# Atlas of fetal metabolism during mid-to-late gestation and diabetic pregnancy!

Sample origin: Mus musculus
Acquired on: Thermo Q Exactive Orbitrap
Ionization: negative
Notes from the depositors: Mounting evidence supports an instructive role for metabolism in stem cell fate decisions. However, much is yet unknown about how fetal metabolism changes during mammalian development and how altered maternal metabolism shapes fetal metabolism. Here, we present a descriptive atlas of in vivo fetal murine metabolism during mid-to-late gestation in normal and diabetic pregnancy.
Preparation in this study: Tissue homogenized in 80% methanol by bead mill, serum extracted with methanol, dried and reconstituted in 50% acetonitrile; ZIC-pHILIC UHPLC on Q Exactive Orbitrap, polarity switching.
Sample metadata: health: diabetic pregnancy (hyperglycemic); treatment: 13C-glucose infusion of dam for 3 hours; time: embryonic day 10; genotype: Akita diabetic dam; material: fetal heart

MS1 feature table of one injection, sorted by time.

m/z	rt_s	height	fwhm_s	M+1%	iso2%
160.076	1381	2.4e4	13	-	-
133.065	1381	2.1e4	20	-	-
233.191	1381	1.9e4	13	-	-
420.854	1381	1.8e4	66	-	-
133.991	1381	1.6e4	30	-	-
208.934	1384	2.6e4	31	-	-
360.888	1384	2.5e4	70	-	-
123.901	1384	2.1e4	49	-	-
167.118	1384	1.7e4	34	-	-
167.082	1384	1.6e4	31	-	-
313.931	1384	1.6e4	38	-	-
484.879	1384	1.5e4	204	-	-
158.911	1384	1.5e4	35	-	-
76.969	1388	1.3e5	104	-	-
235.953	1388	6.3e4	45	-	-
248.973	1388	3.6e4	17	-	-
163.112	1388	2.3e4	17	-	-
105.935	1388	2.2e4	52	-	-
160.911	1388	1.8e4	21	-	-
210.931	1388	1.3e4	38	-	-
182.980	1391	4.4e4	79	-	-
114.935	1391	4.1e4	169	-	-
184.937	1391	3.1e4	27	-	-
120.044	1391	2.9e4	35	-	-
127.947	1391	1.6e4	74	-	-
398.873	1395	2.8e4	74	-	-
94.982	1395	1.8e4	96	-	-
182.939	1398	6.6e4	14	-	-
411.090	1398	4.2e4	64	-	-
458.839	1398	1.4e4	78	-	-
380.862	1398	1.4e4	88	-	-
376.891	1398	1.2e4	56	-	-
83.024	1402	1.8e4	21	-	-
96.976	1406	8.9e4	106	-	-
358.881	1406	4.4e4	193	-	-
184.937	1406	3.8e4	44	-	-
183.028	1409	1.1e5	22	-	-
95.004	1409	2.4e4	51	-	-
167.053	1409	1.7e4	84	-	-
126.904	1413	1.3e4	119	-	-
182.936	1416	1.3e5	29	-	-
94.969	1416	2.7e4	36	-	-
112.960	1420	6.7e4	33	-	-
116.933	1420	2.2e4	111	-	-
165.040	1420	1.4e4	106	-	-
338.895	1420	1.3e4	201	-	-
182.957	1424	1.3e5	108	-	-
182.988	1424	1.2e5	36	-	-
182.899	1424	1.0e5	22	-	-
184.987	1424	4.0e4	14	-	-
337.898	1424	2.1e4	200	-	-
166.076	1424	1.8e4	83	-	-
184.943	1424	1.6e4	127	-	-
321.895	1424	1.4e4	168	-	-
125.035	1424	1.2e4	96	-	-
183.031	1427	8.5e4	26	-	-
182.941	1427	3.6e4	29	-	-
396.026	1431	2.3e4	155	-	-
94.955	1431	2.2e4	54	-	-
436.858	1431	1.2e4	147	-	-
94.970	1434	2.6e4	18	-	-
96.984	1434	2.2e4	210	-	-
135.944	1438	3.3e5	101	-	-
182.929	1438	5.3e4	43	-	-
94.989	1438	3.2e4	33	-	-
336.898	1442	9.2e4	197	-	-
184.937	1442	3.6e4	58	-	-
94.983	1442	1.8e4	73	-	-
137.939	1445	1.3e5	194	-	-
260.918	1445	2.0e4	240	-	-
182.988	1449	1.2e5	18	-	-
184.933	1449	5.1e4	47	-	-
94.969	1449	2.8e4	47	-	-
335.902	1449	2.6e4	194	-	-
184.990	1452	3.5e4	21	-	-
139.937	1452	2.1e4	130	-	-
480.865	1452	1.4e4	205	-	-
167.053	1452	1.4e4	21	-	-
182.955	1456	1.4e5	202	-	-
106.040	1456	8.1e4	18	-	-
184.952	1456	4.5e4	99	-	-
109.040	1456	2.3e4	36	-	-
83.024	1456	1.8e4	29	-	-
94.976	1456	1.8e4	83	-	-
136.947	1456	1.5e4	191	-	-
381.905	1456	1.5e4	166	-	-
182.934	1460	1.0e5	15	-	-
184.925	1460	1.8e4	65	-	-
424.913	1460	1.4e4	137	-	-
182.991	1463	1.6e5	36	-	-
184.988	1463	5.3e4	33	-	-
79.956	1463	2.5e4	14	-	-
166.077	1463	2.4e4	33	-	-
184.928	1463	1.8e4	40	-	-
186.933	1463	1.6e4	187	-	-
94.970	1467	2.6e4	80	-	-
379.909	1467	2.5e4	180	-	-
278.929	1467	2.0e4	188	-	-
166.031	1467	2.0e4	29	-	-
166.046	1467	1.6e4	51	-	-
182.897	1470	1.1e5	18	-	-
94.992	1470	4.4e4	25	-	-
518.849	1470	1.3e4	120	-	-
184.953	1474	4.0e4	116	-	-
112.960	1478	6.6e4	98	-	-
182.981	1478	4.2e4	69	-	-
380.906	1485	5.6e4	173	-	-
440.872	1485	2.9e4	152	-	-
439.876	1485	1.6e4	180	-	-
184.972	1485	1.3e4	40	-	-
185.027	1488	3.7e4	72	-	-
213.015	1488	1.4e4	162	-	-
94.992	1496	4.7e4	18	-	-
94.983	1496	1.5e4	122	-	-
183.030	1500	9.7e4	33	-	-
184.925	1500	1.4e4	22	-	-
99.044	1500	1.3e4	148	-	-
483.883	1500	1.2e4	91	-	-
183.002	1503	1.9e4	76	-	-
184.977	1503	1.3e4	210	-	-
346.935	1507	1.2e4	130	-	-
184.952	1510	3.9e4	83	-	-
182.988	1514	1.2e5	47	-	-
94.992	1514	4.0e4	54	-	-
167.053	1514	2.0e4	80	-	-
94.976	1518	1.3e4	40	-	-
184.997	1521	1.4e4	76	-	-
182.899	1525	9.0e4	29	-	-
184.986	1525	3.6e4	36	-	-
159.102	1525	1.3e4	201	-	-
182.936	1529	1.5e5	29	-	-
166.030	1529	2.8e4	51	-	-
166.078	1532	2.9e4	82	-	-
265.086	1532	1.3e4	152	-	-
183.031	1539	7.9e4	29	-	-
184.988	1539	5.2e4	90	-	-
184.936	1539	3.8e4	69	-	-
182.984	1539	2.0e4	21	-	-
182.991	1543	1.5e5	82	-	-
182.938	1543	1.2e5	39	-	-
166.076	1543	2.9e4	54	-	-
182.926	1543	2.7e4	43	-	-
182.957	1546	1.2e5	93	-	-
182.930	1546	6.2e4	130	-	-
184.952	1546	4.0e4	90	-	-
166.046	1546	2.0e4	136	-	-
183.029	1550	1.0e5	25	-	-
167.053	1557	1.9e4	61	-	-
166.065	1561	2.2e4	372	-	-
185.118	1561	1.4e4	411	-	-
182.997	1564	5.7e4	90	-	-
182.995	1564	5.5e4	97	-	-
182.946	1564	4.7e4	253	-	-
184.932	1568	4.7e4	32	-	-
182.935	1571	1.5e5	36	-	-
184.986	1571	4.4e4	43	-	-
94.992	1578	3.2e4	46	-	-
94.970	1578	1.8e4	82	-	-
182.938	1582	1.3e5	42	-	-
182.988	1582	1.2e5	50	-	-
184.936	1582	3.9e4	46	-	-
166.030	1586	2.7e4	46	-	-
182.897	1600	9.6e4	28	-	-
165.996	1600	1.8e4	32	-	-
182.956	1603	1.2e5	176	-	-
184.952	1603	3.9e4	60	-	-
183.028	1607	1.1e5	17	-	-
182.999	1607	4.6e4	32	-	-
166.110	1607	1.9e4	17	-	-
237.134	1607	1.8e4	53	-	-
166.061	1624	1.8e4	49	-	-
182.988	1628	1.3e5	70	-	-
182.957	1628	1.3e5	52	-	-
184.953	1628	4.2e4	84	-	-
116.927	1635	5.8e4	24	-	-
194.906	1635	2.3e4	21	-	-
185.029	1645	2.3e4	28	-	-
182.899	1649	8.3e4	31	-	-
182.936	1652	1.5e5	56	-	-
182.938	1655	1.4e5	31	-	-
166.111	1666	2.0e4	49	-	-
106.040	1669	3.2e4	17	-	-
